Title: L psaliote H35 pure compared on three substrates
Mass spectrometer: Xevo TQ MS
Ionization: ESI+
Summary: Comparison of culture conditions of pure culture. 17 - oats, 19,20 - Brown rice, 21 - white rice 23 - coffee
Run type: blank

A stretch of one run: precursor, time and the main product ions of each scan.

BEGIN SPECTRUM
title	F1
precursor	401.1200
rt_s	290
n              mass/charge    I
1              124.971        70
2              199.859        76
3              234.241        72
4              239.115        77
5              258.984        66
6              272.080        62
7              282.073        100
8              299.945        54
9              307.892        54
10             311.211        55
11             320.806        66
12             338.268        70
13             364.064        66
14             395.181        58
END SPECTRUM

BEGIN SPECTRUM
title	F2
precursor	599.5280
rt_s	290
n              mass/charge    I
1              93.070         13
2              179.075        12
3              226.134        10
4              247.247        18
5              265.118        10
6              295.163        17
7              329.945        12
8              411.280        13
9              443.258        12
10             473.756        11
11             540.954        15
12             558.291        100
13             559.308        66
14             560.316        16
END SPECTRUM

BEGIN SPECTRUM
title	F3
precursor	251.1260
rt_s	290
n              mass/charge    I
1              110.042        54
2              155.088        49
3              169.897        53
4              181.097        41
5              183.114        33
6              192.983        51
7              195.113        51
8              201.040        33
9              209.141        33
10             211.146        42
11             212.084        37
12             225.149        31
13             235.143        45
14             235.159        100
END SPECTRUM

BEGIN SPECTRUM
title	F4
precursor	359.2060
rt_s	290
n              mass/charge    I
1              233.913        44
2              240.897        42
3              255.920        44
4              275.098        77
5              276.938        50
6              279.104        43
7              280.171        48
8              296.263        45
9              297.269        71
10             300.277        90
11             300.841        84
12             317.032        100
13             319.868        78
14             320.994        56
END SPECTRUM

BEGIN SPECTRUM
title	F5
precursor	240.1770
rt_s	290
n              mass/charge    I
1              102.010        35
2              114.122        100
3              115.975        35
4              132.970        51
5              153.921        35
6              159.968        37
7              160.912        58
8              187.070        51
9              196.014        76
10             196.104        93
11             198.021        37
12             199.024        75
13             225.049        62
14             238.122        35
END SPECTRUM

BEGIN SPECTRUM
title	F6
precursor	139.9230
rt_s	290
n              mass/charge    I
1              59.927         2
2              60.986         16
3              98.960         4
4              102.013        100
5              115.055        5
6              120.023        5
END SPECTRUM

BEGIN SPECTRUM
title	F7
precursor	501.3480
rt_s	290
n              mass/charge    I
1              86.098         26
2              205.913        39
3              252.076        29
4              325.401        21
5              341.308        30
6              371.000        26
7              373.743        25
8              410.061        24
9              416.127        46
10             443.251        69
11             458.143        100
12             462.183        33
13             462.301        22
14             497.961        21
END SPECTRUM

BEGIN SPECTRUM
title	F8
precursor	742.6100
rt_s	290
n              mass/charge    I
1              169.167        20
2              305.893        10
3              464.052        8
4              469.032        8
5              599.506        9
6              601.525        100
7              602.520        44
8              603.529        25
9              604.551        11
10             630.056        32
11             656.636        8
12             666.396        10
13             685.123        9
14             706.369        8
END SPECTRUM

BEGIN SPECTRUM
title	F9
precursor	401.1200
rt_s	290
n              mass/charge    I
1              233.135        41
2              272.789        42
3              290.897        51
4              303.191        38
5              319.137        57
6              319.176        88
7              319.202        70
8              320.214        100
9              320.964        71
10             323.229        40
11             335.007        37
12             343.122        42
13             365.095        58
14             368.255        63
END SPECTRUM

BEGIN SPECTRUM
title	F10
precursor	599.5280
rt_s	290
n              mass/charge    I
1              159.125        16
2              265.153        8
3              265.254        7
4              267.180        14
5              294.157        9
6              469.312        7
7              479.570        8
8              496.128        12
9              543.103        10
10             544.161        11
11             558.300        100
12             559.292        36
13             560.669        7
14             564.602        10
END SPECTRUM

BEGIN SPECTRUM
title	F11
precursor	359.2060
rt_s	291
n              mass/charge    I
1              176.994        35
2              202.785        42
3              232.864        42
4              253.836        38
5              253.854        39
6              254.217        86
7              258.877        65
8              260.311        51
9              271.144        56
10             278.122        100
11             296.265        56
12             320.888        48
13             326.102        44
14             338.654        62
END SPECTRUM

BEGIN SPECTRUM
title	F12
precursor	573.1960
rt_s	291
n              mass/charge    I
1              159.120        30
2              212.125        19
3              253.188        21
4              277.159        25
5              313.351        22
6              377.321        39
7              447.248        21
8              449.269        44
9              527.198        100
10             527.221        38
11             528.211        37
12             531.308        75
13             531.354        25
14             532.324        26
END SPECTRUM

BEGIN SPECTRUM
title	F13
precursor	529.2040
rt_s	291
n              mass/charge    I
1              155.073        8
2              276.260        14
3              285.095        30
4              311.100        8
5              373.787        9
6              411.170        8
7              425.459        7
8              446.007        10
9              447.182        7
10             461.227        11
11             483.182        100
12             484.190        17
13             487.952        6
14             510.470        12
END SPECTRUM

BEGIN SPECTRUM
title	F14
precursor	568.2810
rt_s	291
n              mass/charge    I
1              73.029         17
2              111.047        25
3              155.070        65
4              173.077        12
5              217.108        24
6              245.088        31
7              245.105        38
8              246.102        11
9              289.126        72
10             371.935        13
11             528.313        12
12             529.346        100
13             530.311        78
14             530.361        14
END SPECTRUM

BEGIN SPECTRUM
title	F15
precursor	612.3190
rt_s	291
n              mass/charge    I
1              73.030         33
2              91.058         37
3              111.046        16
4              155.063        54
5              155.076        34
6              245.111        15
7              289.126        100
8              290.134        18
9              309.192        29
10             505.222        24
11             570.023        17
12             573.318        17
13             594.296        18
14             601.506        18
END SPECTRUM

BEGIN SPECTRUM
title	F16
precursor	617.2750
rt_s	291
n              mass/charge    I
1              70.067         62
2              105.061        65
3              109.104        77
4              185.081        97
5              194.078        54
6              291.796        52
7              338.030        56
8              386.953        58
9              396.154        100
10             481.775        58
11             528.242        65
12             528.673        86
13             537.445        49
14             552.117        48
END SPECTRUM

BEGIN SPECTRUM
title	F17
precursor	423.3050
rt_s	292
n              mass/charge    I
1              177.081        70
2              203.105        51
3              208.871        44
4              269.873        35
5              283.178        39
6              298.182        75
7              298.197        100
8              299.189        95
9              302.867        35
10             325.285        42
11             337.002        36
12             386.199        46
13             391.299        43
14             405.352        97
END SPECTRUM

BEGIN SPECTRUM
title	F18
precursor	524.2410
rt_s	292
n              mass/charge    I
1              73.029         6
2              111.040        5
3              155.068        23
4              245.101        100
5              246.100        13
6              246.114        5
7              289.121        8
8              289.138        23
9              370.217        8
10             371.171        4
11             383.071        7
12             481.162        4
13             483.299        8
14             487.018        5
END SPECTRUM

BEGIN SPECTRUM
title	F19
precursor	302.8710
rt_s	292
n              mass/charge    I
1              84.037         39
2              88.022         94
3              172.863        100
4              177.043        53
5              183.934        55
6              188.900        43
7              190.877        50
8              199.091        37
9              201.885        51
10             205.039        47
11             219.853        37
12             274.062        60
13             275.046        86
14             286.092        48
END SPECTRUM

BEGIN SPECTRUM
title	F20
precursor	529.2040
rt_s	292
n              mass/charge    I
1              245.045        42
2              276.265        38
3              285.106        22
4              311.099        39
5              387.068        17
6              389.342        16
7              404.194        18
8              426.165        17
9              427.171        18
10             447.138        18
11             448.077        20
12             469.157        18
13             483.181        100
14             484.191        22
END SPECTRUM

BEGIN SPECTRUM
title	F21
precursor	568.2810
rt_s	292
n              mass/charge    I
1              137.978        5
2              155.069        15
3              171.111        5
4              182.909        6
5              245.101        16
6              265.162        5
7              289.127        17
8              289.256        4
9              464.111        5
10             528.313        5
11             529.346        100
12             530.305        53
13             530.329        19
14             530.352        13
END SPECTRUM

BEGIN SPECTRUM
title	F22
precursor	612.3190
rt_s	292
n              mass/charge    I
1              155.071        84
2              173.083        24
3              263.181        29
4              289.127        100
5              309.187        24
6              357.060        24
7              357.079        31
8              360.284        26
9              412.204        26
10             444.682        24
11             466.882        44
12             574.427        28
13             579.105        28
14             599.716        37
END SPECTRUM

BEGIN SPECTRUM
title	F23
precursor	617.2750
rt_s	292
n              mass/charge    I
1              126.029        100
2              320.022        28
3              398.044        44
4              430.492        34
5              447.745        48
6              485.652        38
7              496.571        31
8              536.739        32
9              536.997        57
10             544.956        65
11             545.749        50
12             572.251        38
13             576.055        33
14             601.305        39
END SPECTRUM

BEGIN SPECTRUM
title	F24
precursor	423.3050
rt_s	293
n              mass/charge    I
1              107.084        47
2              118.069        53
3              203.113        48
4              222.088        40
5              295.196        46
6              298.187        54
7              299.195        64
8              303.214        50
9              334.034        42
10             349.964        52
11             383.090        49
12             384.223        100
13             385.238        43
14             404.011        65
END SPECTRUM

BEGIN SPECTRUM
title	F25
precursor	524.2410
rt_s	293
n              mass/charge    I
1              155.072        11
2              191.083        12
3              241.094        16
4              245.103        100
5              259.076        13
6              278.001        14
7              285.307        20
8              420.907        13
9              447.755        15
10             455.209        11
11             461.191        10
12             483.317        27
13             485.307        13
14             517.227        14
END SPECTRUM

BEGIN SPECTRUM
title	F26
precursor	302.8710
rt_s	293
n              mass/charge    I
1              88.022         69
2              99.002         45
3              140.066        30
4              161.925        46
5              167.940        33
6              172.866        33
7              174.886        38
8              195.009        28
9              201.887        28
10             204.938        100
11             216.856        31
12             219.864        36
13             221.027        34
14             253.070        28
END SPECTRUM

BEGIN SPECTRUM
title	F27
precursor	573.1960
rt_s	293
n              mass/charge    I
1              171.120        55
2              221.982        72
3              283.168        66
4              377.325        66
5              378.326        55
6              397.264        53
7              412.008        59
8              449.273        88
9              451.266        61
10             502.908        71
11             527.216        90
12             531.300        100
13             531.325        61
14             555.379        53
END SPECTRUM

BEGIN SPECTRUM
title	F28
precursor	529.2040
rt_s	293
n              mass/charge    I
1              201.131        51
2              252.230        100
3              262.261        44
4              276.270        62
5              285.105        55
6              329.814        67
7              332.939        49
8              333.113        66
9              396.192        49
10             447.934        44
11             449.143        66
12             483.196        81
13             486.269        50
14             514.426        62
END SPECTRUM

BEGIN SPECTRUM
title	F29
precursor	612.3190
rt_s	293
n              mass/charge    I
1              95.082         42
2              111.043        40
3              149.098        56
4              209.129        40
5              224.154        42
6              263.178        52
7              281.049        67
8              289.130        59
9              290.139        73
10             309.187        44
11             385.056        69
12             433.212        48
13             480.789        100
14             531.177        49
END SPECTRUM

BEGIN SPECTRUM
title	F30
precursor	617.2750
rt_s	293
n              mass/charge    I
1              149.096        37
2              159.020        37
3              178.119        51
4              187.092        35
5              259.084        77
6              282.991        61
7              337.277        35
8              436.154        36
9              519.068        43
10             537.442        36
11             540.235        35
12             549.307        39
13             577.531        100
14             578.451        40
END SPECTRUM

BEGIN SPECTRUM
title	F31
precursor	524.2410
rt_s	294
n              mass/charge    I
1              73.027         49
2              95.089         48
3              131.002        62
4              202.093        95
5              245.099        100
6              256.257        62
7              259.035        46
8              263.069        47
9              289.119        46
10             483.293        91
11             484.313        48
12             506.285        48
13             515.236        46
14             517.239        50
END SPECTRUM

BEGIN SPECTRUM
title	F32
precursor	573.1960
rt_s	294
n              mass/charge    I
1              168.097        22
2              261.157        64
3              277.142        21
4              313.191        38
5              334.207        20
6              337.278        21
7              377.312        24
8              381.888        25
9              433.239        29
10             449.267        59
11             469.104        24
12             515.368        24
13             528.192        22
14             531.318        100
END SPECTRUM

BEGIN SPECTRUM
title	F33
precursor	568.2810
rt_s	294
n              mass/charge    I
1              213.038        6
2              245.100        9
3              265.156        5
4              289.131        8
5              290.128        5
6              297.185        6
7              384.707        7
8              468.308        10
9              528.313        7
10             529.348        100
11             530.302        45
12             530.353        16
13             531.310        5
14             547.355        5
END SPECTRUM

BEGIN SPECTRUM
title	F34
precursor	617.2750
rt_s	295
n              mass/charge    I
1              215.095        65
2              221.954        57
3              241.100        71
4              273.786        60
5              337.287        98
6              434.921        64
7              463.567        69
8              470.299        77
9              488.235        86
10             489.445        76
11             558.863        61
12             575.455        55
13             576.228        65
14             598.223        100
END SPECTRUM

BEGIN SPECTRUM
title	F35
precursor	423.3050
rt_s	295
n              mass/charge    I
1              155.069        55
2              187.099        38
3              219.099        25
4              240.083        26
5              241.074        32
6              245.103        31
7              245.232        24
8              249.022        35
9              298.191        100
10             299.195        43
11             335.018        33
12             364.249        33
13             381.150        85
14             382.249        88
END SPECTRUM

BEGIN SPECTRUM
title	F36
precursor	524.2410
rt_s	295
n              mass/charge    I
1              245.100        100
2              302.133        13
3              302.939        13
4              310.060        18
5              390.213        14
6              422.803        14
7              442.809        16
8              445.154        27
9              453.538        15
10             493.096        25
11             500.046        23
12             505.508        14
13             506.363        18
14             509.056        13
END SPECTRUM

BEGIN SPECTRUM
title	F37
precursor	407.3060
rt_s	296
n              mass/charge    I
1              83.090         14
2              155.070        19
3              249.167        25
4              250.170        31
5              303.182        15
6              319.186        17
7              325.194        13
8              327.202        70
9              327.222        23
10             328.206        15
11             367.063        13
12             368.232        100
13             375.302        53
14             376.303        19
END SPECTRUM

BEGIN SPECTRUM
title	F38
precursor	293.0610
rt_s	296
n              mass/charge    I
1              133.922        23
2              158.920        23
3              161.921        94
4              161.974        35
5              173.082        27
6              189.860        23
7              189.915        52
8              193.098        23
9              204.949        100
10             210.920        43
11             213.887        54
12             233.902        55
13             250.960        31
14             256.263        46
END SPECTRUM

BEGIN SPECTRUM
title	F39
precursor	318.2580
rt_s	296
n              mass/charge    I
1              161.915        39
2              172.858        29
3              185.138        23
4              189.916        19
5              208.919        13
6              209.975        16
7              233.904        54
8              234.094        35
9              236.160        20
10             256.917        29
11             279.094        100
12             280.095        15
13             282.278        54
14             300.288        34
END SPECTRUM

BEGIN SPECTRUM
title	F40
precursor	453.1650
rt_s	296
n              mass/charge    I
1              97.065         5
2              149.021        11
3              155.069        36
4              193.049        28
5              237.074        20
6              281.101        12
7              365.118        5
8              395.366        8
9              396.368        4
10             409.147        22
11             410.159        4
12             413.378        100
13             414.379        32
14             415.384        6
END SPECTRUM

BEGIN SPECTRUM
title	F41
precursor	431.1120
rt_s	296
n              mass/charge    I
1              121.066        21
2              155.063        35
3              173.097        26
4              175.075        19
5              217.103        20
6              305.205        39
7              312.175        21
8              319.197        40
9              349.027        55
10             350.969        22
11             351.194        27
12             351.217        100
13             393.299        28
14             393.317        25
END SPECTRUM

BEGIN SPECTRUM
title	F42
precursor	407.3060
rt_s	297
n              mass/charge    I
1              155.073        22
2              193.043        40
3              193.055        20
4              199.149        19
5              250.171        23
6              327.211        80
7              328.214        16
8              358.154        28
9              365.110        21
10             368.233        79
11             369.241        31
12             375.303        100
13             376.312        40
14             377.310        20
END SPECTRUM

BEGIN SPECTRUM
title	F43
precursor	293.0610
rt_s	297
n              mass/charge    I
1              113.964        32
2              133.927        38
3              136.912        23
4              161.919        100
5              169.019        39
6              189.917        44
7              192.899        24
8              197.128        63
9              204.954        42
10             213.888        25
11             233.904        54
12             249.037        37
13             256.259        40
14             267.174        24
END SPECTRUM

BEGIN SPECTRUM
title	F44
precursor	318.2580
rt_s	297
n              mass/charge    I
1              161.917        81
2              173.879        46
3              219.852        48
4              233.905        100
5              237.853        33
6              270.279        44
7              274.926        28
8              279.057        34
9              279.091        82
10             280.089        55
11             282.276        89
12             282.286        63
13             300.296        81
14             301.304        40
END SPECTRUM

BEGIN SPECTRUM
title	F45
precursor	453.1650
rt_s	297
n              mass/charge    I
1              97.066         6
2              149.026        6
3              155.070        16
4              193.048        16
5              237.073        15
6              281.100        6
7              365.121        3
8              395.368        8
9              396.371        3
10             409.147        12
11             410.147        4
12             413.377        100
13             414.381        30
14             415.385        4
END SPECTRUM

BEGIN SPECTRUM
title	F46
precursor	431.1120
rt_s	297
n              mass/charge    I
1              155.070        22
2              227.085        31
3              264.115        14
4              303.191        48
5              317.178        26
6              323.175        21
7              329.711        18
8              349.187        22
9              349.209        25
10             351.196        44
11             351.215        89
12             352.186        17
13             385.166        24
14             393.304        100
END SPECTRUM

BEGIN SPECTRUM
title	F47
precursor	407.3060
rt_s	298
n              mass/charge    I
1              131.084        19
2              157.100        19
3              184.011        20
4              255.100        24
5              279.223        19
6              281.186        23
7              285.184        21
8              325.193        38
9              327.206        100
10             368.224        45
11             368.242        65
12             369.236        29
13             375.287        22
14             375.303        98
END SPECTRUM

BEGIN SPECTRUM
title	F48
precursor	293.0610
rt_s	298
n              mass/charge    I
1              161.919        81
2              163.075        57
3              169.906        49
4              189.915        93
5              192.900        80
6              193.095        54
7              199.151        48
8              204.954        71
9              210.873        49
10             210.914        62
11             237.089        100
12             255.064        90
13             256.264        54
14             267.176        73
END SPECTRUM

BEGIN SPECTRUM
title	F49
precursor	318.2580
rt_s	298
n              mass/charge    I
1              190.906        10
2              207.930        9
3              234.910        11
4              236.908        11
5              264.267        15
6              276.960        9
7              277.048        13
8              278.103        13
9              279.092        35
10             280.100        13
11             282.281        59
12             283.285        24
13             300.289        100
14             301.288        11
END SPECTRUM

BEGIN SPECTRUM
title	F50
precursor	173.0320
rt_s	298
n              mass/charge    I
1              72.937         38
2              78.998         23
3              82.067         28
4              89.939         25
5              112.953        67
6              112.962        72
7              113.961        29
8              129.060        27
9              135.993        87
10             144.084        19
11             155.078        100
12             156.140        25
13             157.059        29
14             160.110        21
END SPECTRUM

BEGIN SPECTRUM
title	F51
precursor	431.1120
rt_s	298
n              mass/charge    I
1              122.094        18
2              155.069        66
3              246.774        28
4              246.860        21
5              260.043        38
6              319.195        47
7              321.014        34
8              321.191        33
9              323.174        26
10             345.025        20
11             346.164        27
12             351.213        98
13             351.407        19
14             393.307        100
END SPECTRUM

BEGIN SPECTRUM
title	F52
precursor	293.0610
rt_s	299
n              mass/charge    I
1              79.053         36
2              133.924        34
3              161.919        100
4              170.057        34
5              170.080        25
6              192.902        64
7              195.114        32
8              204.947        33
9              212.880        28
10             215.037        42
11             221.135        24
12             233.907        90
13             251.184        37
14             279.138        34
END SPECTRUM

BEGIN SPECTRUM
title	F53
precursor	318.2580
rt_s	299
n              mass/charge    I
1              208.921        9
2              209.134        8
3              222.096        14
4              233.904        9
5              253.919        8
6              264.271        25
7              265.259        10
8              270.281        15
9              279.092        25
10             282.279        74
11             283.284        15
12             300.290        100
13             301.272        8
14             301.293        24
END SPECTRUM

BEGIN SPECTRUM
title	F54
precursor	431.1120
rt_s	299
n              mass/charge    I
1              105.036        26
2              173.081        21
3              173.102        14
4              276.965        22
5              305.206        19
6              319.198        32
7              319.791        17
8              320.195        28
9              321.110        14
10             321.204        20
11             351.209        100
12             393.305        23
13             416.181        13
14             431.108        20
END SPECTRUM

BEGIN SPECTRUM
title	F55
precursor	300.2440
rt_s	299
n              mass/charge    I
1              126.886        32
2              131.871        23
3              160.914        25
4              171.856        100
5              172.860        79
6              172.930        18
7              188.909        36
8              189.864        72
9              190.865        23
10             217.861        38
11             222.018        23
12             254.277        19
13             270.276        40
14             282.272        32
END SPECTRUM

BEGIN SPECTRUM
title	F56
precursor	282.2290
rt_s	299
n              mass/charge    I
1              171.867        29
2              172.862        48
3              190.024        28
4              200.859        30
5              213.889        89
6              224.864        44
7              241.147        28
8              241.890        100
9              243.120        28
10             243.882        42
11             252.263        71
12             254.288        26
13             264.268        54
14             265.277        27
END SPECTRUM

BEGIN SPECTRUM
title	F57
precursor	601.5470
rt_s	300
n              mass/charge    I
1              109.106        41
2              162.089        54
3              245.223        63
4              266.130        71
5              295.162        78
6              314.183        57
7              377.920        41
8              387.730        47
9              410.801        62
10             437.809        45
11             470.258        42
12             471.998        50
13             529.557        65
14             559.309        100
END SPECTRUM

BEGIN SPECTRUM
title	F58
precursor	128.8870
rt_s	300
n              mass/charge    I
1              103.059        31
2              104.056        59
3              115.051        100
4              116.059        55
5              126.969        31
END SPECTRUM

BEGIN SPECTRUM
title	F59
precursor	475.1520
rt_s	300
n              mass/charge    I
1              336.158        2
2              352.130        5
3              356.001        3
4              384.160        3
5              395.885        2
6              397.161        3
7              408.126        4
8              415.140        3
9              418.029        2
10             431.204        2
11             433.217        2
12             434.795        2
13             469.125        5
14             475.156        100
END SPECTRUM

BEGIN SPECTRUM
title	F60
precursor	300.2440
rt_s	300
n              mass/charge    I
1              101.043        37
2              160.077        32
3              171.849        33
4              171.860        34
5              172.863        53
6              174.867        30
7              188.910        37
8              189.867        100
9              216.899        66
10             256.071        42
11             264.271        29
12             270.278        30
13             282.282        51
14             283.080        42
END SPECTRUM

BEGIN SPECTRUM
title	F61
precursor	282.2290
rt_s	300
n              mass/charge    I
1              95.084         38
2              172.861        100
3              200.860        64
4              206.117        34
5              213.883        99
6              213.897        57
7              223.150        79
8              223.870        45
9              225.159        42
10             242.250        35
11             243.094        60
12             255.283        36
13             264.271        59
14             266.097        33
END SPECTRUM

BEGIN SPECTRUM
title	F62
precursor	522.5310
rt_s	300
n              mass/charge    I
1              184.076        5
2              205.102        4
3              245.098        10
4              246.108        3
5              362.863        11
6              372.081        6
7              415.789        5
8              436.758        3
9              447.927        4
10             481.091        3
11             483.305        6
12             504.492        4
13             508.180        8
14             522.525        100
END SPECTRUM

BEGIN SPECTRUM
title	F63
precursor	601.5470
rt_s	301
n              mass/charge    I
1              69.072         20
2              118.036        50
3              135.117        31
4              257.123        49
5              265.254        33
6              267.163        22
7              277.086        44
8              295.165        82
9              295.179        34
10             448.092        21
11             546.888        38
12             551.421        19
13             559.304        100
14             560.306        19
END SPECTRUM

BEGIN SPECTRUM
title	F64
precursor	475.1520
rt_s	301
n              mass/charge    I
1              156.078        4
2              269.158        4
3              275.975        3
4              289.957        6
5              310.909        3
6              310.929        3
7              331.973        3
8              351.994        5
9              386.876        5
10             406.088        4
11             417.281        4
12             419.257        7
13             457.274        5
14             475.156        100
END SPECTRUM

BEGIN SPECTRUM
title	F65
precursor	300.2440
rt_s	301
n              mass/charge    I
1              117.958        28
2              160.911        43
3              171.848        28
4              188.905        100
5              189.866        56
6              216.901        29
7              217.862        35
8              217.897        45
9              247.154        28
10             264.265        34
11             270.279        52
12             271.289        36
13             282.277        69
14             283.280        29
END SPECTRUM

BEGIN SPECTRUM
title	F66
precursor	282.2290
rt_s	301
n              mass/charge    I
1              109.099        18
2              156.087        20
3              172.857        23
4              172.868        43
5              197.099        29
6              200.858        28
7              213.888        100
8              214.889        52
9              240.083        22
10             241.880        39
11             243.885        27
12             247.241        32
13             264.270        56
14             266.051        27
END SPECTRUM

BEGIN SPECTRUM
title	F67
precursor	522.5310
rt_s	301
n              mass/charge    I
1              69.066         6
2              205.063        7
3              245.103        9
4              245.804        6
5              256.262        5
6              265.186        6
7              318.994        7
8              336.941        5
9              356.994        5
10             424.745        4
11             480.208        5
12             489.698        5
13             504.516        5
14             522.524        100
END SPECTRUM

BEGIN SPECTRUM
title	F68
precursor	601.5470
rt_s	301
n              mass/charge    I
1              98.068         20
2              211.144        19
3              253.152        33
4              295.174        100
5              311.158        16
6              327.195        18
7              396.300        26
8              399.757        19
9              409.983        20
10             473.273        16
11             558.429        21
12             559.301        30
13             560.304        76
14             561.324        17
END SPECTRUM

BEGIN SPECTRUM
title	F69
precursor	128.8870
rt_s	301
n              mass/charge    I
1              90.034         67
2              102.054        26
3              115.050        35
4              115.961        100
5              127.056        71
END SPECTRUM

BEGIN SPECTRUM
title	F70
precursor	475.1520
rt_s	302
n              mass/charge    I
1              81.074         4
2              173.088        5
3              185.120        4
4              321.758        6
5              324.765        4
6              345.815        4
7              346.160        3
8              347.849        4
9              372.235        7
10             373.101        4
11             385.032        5
12             397.162        5
13             415.184        4
14             475.155        100
END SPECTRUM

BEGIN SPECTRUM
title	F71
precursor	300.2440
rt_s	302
n              mass/charge    I
1              160.908        29
2              171.854        83
3              172.857        52
4              173.869        62
5              183.931        83
6              188.903        49
7              189.869        100
8              189.903        39
9              190.909        39
10             212.872        33
11             216.899        68
12             217.861        95
13             249.266        29
14             263.141        28
END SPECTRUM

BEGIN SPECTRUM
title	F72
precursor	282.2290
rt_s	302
n              mass/charge    I
1              137.015        26
2              146.895        22
3              149.019        20
4              171.865        21
5              172.862        30
6              197.090        20
7              199.860        27
8              200.853        44
9              213.890        100
10             225.013        23
11             225.871        39
12             253.157        20
13             263.104        20
14             266.172        23
END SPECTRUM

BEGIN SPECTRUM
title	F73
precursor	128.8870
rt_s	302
n              mass/charge    I
1              77.037         75
2              112.041        37
3              115.055        100
4              115.967        75
END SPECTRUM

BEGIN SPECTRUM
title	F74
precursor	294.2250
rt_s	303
n              mass/charge    I
1              131.082        12
2              145.103        14
3              149.917        13
4              161.917        14
5              173.871        12
6              189.916        19
7              210.026        11
8              213.896        13
9              215.886        24
10             233.896        11
11             252.928        12
12             256.262        100
13             268.131        12
14             294.227        22
END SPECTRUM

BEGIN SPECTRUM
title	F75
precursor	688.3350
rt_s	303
n              mass/charge    I
1              144.072        100
2              155.070        46
3              237.077        29
4              265.074        48
5              409.151        41
6              417.084        29
7              463.196        30
8              480.213        29
9              526.204        27
10             526.892        27
11             554.199        21
12             609.129        24
13             616.623        22
14             649.395        30
END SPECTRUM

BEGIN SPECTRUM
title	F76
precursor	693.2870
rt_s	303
n              mass/charge    I
1              184.073        28
2              262.251        100
3              309.091        24
4              334.160        41
5              341.152        24
6              364.222        20
7              397.093        26
8              405.123        34
9              454.183        50
10             496.446        71
11             521.150        23
12             532.476        20
13             538.211        24
14             655.427        31
END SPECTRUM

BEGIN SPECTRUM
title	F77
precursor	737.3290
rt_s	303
n              mass/charge    I
1              133.103        55
2              135.081        45
3              240.069        49
4              301.065        47
5              361.085        47
6              464.656        50
7              472.571        52
8              496.535        49
9              524.073        43
10             577.323        100
11             610.134        79
12             629.063        84
13             695.412        58
14             722.521        64
END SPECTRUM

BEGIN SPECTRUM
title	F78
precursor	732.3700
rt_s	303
n              mass/charge    I
1              155.069        44
2              173.080        38
3              184.068        36
4              265.072        33
5              309.099        88
6              421.190        35
7              425.019        28
8              458.135        30
9              470.360        27
10             471.904        30
11             525.016        39
12             576.059        48
13             652.178        100
14             690.440        27
END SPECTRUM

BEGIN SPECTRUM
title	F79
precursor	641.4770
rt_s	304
n              mass/charge    I
1              55.057         59
2              193.059        40
3              202.089        36
4              221.755        36
5              246.051        43
6              267.176        35
7              309.094        34
8              380.762        78
9              582.457        55
10             583.664        33
11             594.360        46
12             600.460        100
13             601.468        69
14             601.979        55
END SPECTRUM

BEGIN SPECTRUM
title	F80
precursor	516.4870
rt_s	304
n              mass/charge    I
1              175.089        9
2              193.098        10
3              259.244        20
4              262.250        89
5              276.268        100
6              277.270        18
7              281.101        9
8              337.284        10
9              363.170        17
10             395.115        9
11             474.356        11
12             474.379        9
13             475.359        15
14             501.352        15
END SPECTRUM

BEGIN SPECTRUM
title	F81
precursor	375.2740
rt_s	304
n              mass/charge    I
1              157.099        33
2              183.117        54
3              199.146        28
4              211.150        33
5              249.163        45
6              250.169        100
7              251.181        88
8              252.186        36
9              253.193        51
10             291.208        26
11             293.228        56
12             307.249        25
13             334.162        56
14             335.165        27
END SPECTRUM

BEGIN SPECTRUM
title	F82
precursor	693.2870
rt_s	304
n              mass/charge    I
1              252.245        71
2              354.124        100
3              416.080        72
4              484.453        63
5              515.481        53
6              521.157        77
7              532.465        66
8              566.178        54
9              580.204        58
10             621.352        98
11             647.245        52
12             660.466        55
13             661.400        74
14             671.754        70
END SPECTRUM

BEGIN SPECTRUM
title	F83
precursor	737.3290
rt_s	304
n              mass/charge    I
1              161.130        48
2              306.271        47
3              339.294        70
4              474.365        49
5              504.353        70
6              524.861        56
7              527.162        52
8              557.695        74
9              575.508        52
10             597.483        100
11             599.506        58
12             601.511        81
13             729.030        93
14             735.520        48
END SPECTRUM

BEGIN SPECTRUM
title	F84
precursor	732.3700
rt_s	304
n              mass/charge    I
1              173.077        43
2              309.091        47
3              343.942        39
4              409.148        53
5              453.177        46
6              515.679        31
7              559.029        43
8              564.045        47
9              565.063        46
10             672.431        100
11             675.604        71
12             690.428        33
13             702.477        42
14             721.816        42
END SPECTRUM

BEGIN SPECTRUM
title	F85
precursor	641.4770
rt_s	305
n              mass/charge    I
1              89.058         30
2              105.072        29
3              133.105        26
4              160.126        30
5              469.047        35
6              480.150        37
7              481.174        35
8              482.570        27
9              505.366        33
10             523.961        27
11             527.370        47
12             600.425        38
13             600.458        64
14             601.463        100
END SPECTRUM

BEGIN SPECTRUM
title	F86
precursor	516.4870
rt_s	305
n              mass/charge    I
1              108.078        25
2              146.003        15
3              175.088        28
4              176.068        18
5              219.037        14
6              245.228        24
7              259.238        39
8              262.250        70
9              263.253        22
10             276.270        100
11             309.094        14
12             442.918        20
13             474.358        40
14             501.356        21
END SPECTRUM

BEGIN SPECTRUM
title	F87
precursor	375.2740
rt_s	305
n              mass/charge    I
1              183.119        23
2              185.131        18
3              211.147        17
4              213.158        22
5              221.133        18
6              235.144        22
7              249.163        26
8              250.170        100
9              251.173        70
10             251.185        62
11             252.184        20
12             293.224        50
13             334.159        21
14             335.168        26
END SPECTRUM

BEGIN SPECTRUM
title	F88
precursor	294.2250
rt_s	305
n              mass/charge    I
1              121.100        16
2              181.098        14
3              189.912        13
4              192.881        16
5              213.892        15
6              215.085        14
7              251.176        13
8              254.919        14
9              256.263        100
10             263.169        10
11             276.238        16
12             276.266        27
13             277.161        17
14             282.084        15
END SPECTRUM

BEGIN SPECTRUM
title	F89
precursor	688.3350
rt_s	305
n              mass/charge    I
1              93.071         56
2              362.149        48
3              410.149        51
4              453.991        100
5              459.101        61
6              489.846        60
7              517.241        66
8              522.855        67
9              541.463        49
10             547.765        48
11             555.108        60
12             619.670        58
13             671.971        52
14             688.343        73
END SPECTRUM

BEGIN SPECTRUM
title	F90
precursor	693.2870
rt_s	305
n              mass/charge    I
1              167.088        73
2              251.172        61
3              334.169        93
4              357.074        64
5              380.060        82
6              453.406        82
7              514.456        61
8              517.809        71
9              576.754        86
10             592.079        62
11             621.199        63
12             632.328        100
13             634.237        97
14             661.443        71
END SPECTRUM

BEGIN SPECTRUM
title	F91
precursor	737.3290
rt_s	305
n              mass/charge    I
1              221.128        47
2              340.840        47
3              361.975        97
4              366.091        52
5              370.224        59
6              380.209        68
7              408.227        50
8              456.357        71
9              520.117        57
10             599.494        79
11             600.962        49
12             611.591        59
13             689.798        68
14             719.456        100
END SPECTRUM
